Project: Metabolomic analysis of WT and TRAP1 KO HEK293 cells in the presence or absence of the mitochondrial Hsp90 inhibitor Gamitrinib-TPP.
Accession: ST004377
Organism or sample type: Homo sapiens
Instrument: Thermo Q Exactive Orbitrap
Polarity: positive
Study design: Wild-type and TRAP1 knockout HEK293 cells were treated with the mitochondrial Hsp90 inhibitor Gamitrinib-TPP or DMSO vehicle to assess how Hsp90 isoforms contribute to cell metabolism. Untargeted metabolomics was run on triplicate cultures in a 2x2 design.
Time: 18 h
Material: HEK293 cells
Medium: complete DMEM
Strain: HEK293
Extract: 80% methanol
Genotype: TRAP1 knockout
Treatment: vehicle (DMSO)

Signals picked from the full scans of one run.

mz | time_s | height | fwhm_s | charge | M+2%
155.118 | 552 | 6.5e4 | 24 | - | -
183.078 | 552 | 5.7e4 | 16 | - | -
332.009 | 552 | 5.4e4 | 20 | - | -
147.115 | 552 | 5.1e4 | 12 | - | -
400.091 | 552 | 4.7e4 | 7 | - | -
193.028 | 552 | 4.4e4 | 15 | - | -
180.978 | 552 | 3.6e4 | 35 | - | -
244.079 | 552 | 3.4e4 | 14 | - | -
263.031 | 552 | 3.0e4 | 6 | - | -
368.057 | 552 | 3.0e4 | 21 | - | -
137.060 | 552 | 2.8e4 | 14 | - | -
626.139 | 552 | 2.5e4 | 10 | - | -
464.067 | 552 | 2.2e4 | 11 | - | -
466.037 | 552 | 2.0e4 | 19 | - | -
451.082 | 552 | 2.0e4 | 11 | - | -
417.062 | 552 | 1.9e4 | 7 | - | -
267.071 | 553 | 8.3e4 | 14 | - | -
79.990 | 553 | 6.0e4 | 23 | - | -
279.038 | 553 | 5.5e4 | 21 | - | -
367.150 | 553 | 5.4e4 | 15 | - | -
258.108 | 553 | 4.8e4 | 10 | - | -
305.098 | 553 | 4.5e4 | 18 | - | -
321.076 | 553 | 4.1e4 | 15 | - | -
280.090 | 553 | 3.4e4 | 7 | - | -
324.022 | 553 | 3.0e4 | 18 | - | -
413.083 | 553 | 2.7e4 | 9 | - | -
303.124 | 553 | 2.4e4 | 10 | - | -
148.039 | 553 | 2.4e4 | 26 | - | -
202.123 | 553 | 2.2e4 | 85 | - | -
286.001 | 553 | 2.0e4 | 11 | - | -
202.969 | 553 | 1.9e4 | 34 | - | -
414.012 | 553 | 1.9e4 | 19 | - | -
305.985 | 553 | 1.7e4 | 18 | - | -
147.044 | 554 | 2.3e5 | 15 | 1 | -
429.101 | 554 | 1.7e5 | 12 | 1 | -
225.072 | 554 | 1.2e5 | 124 | - | -
343.057 | 554 | 7.3e4 | 14 | - | -
208.075 | 554 | 5.7e4 | 177 | - | -
284.003 | 554 | 5.5e4 | 18 | - | -
384.034 | 554 | 4.9e4 | 20 | - | -
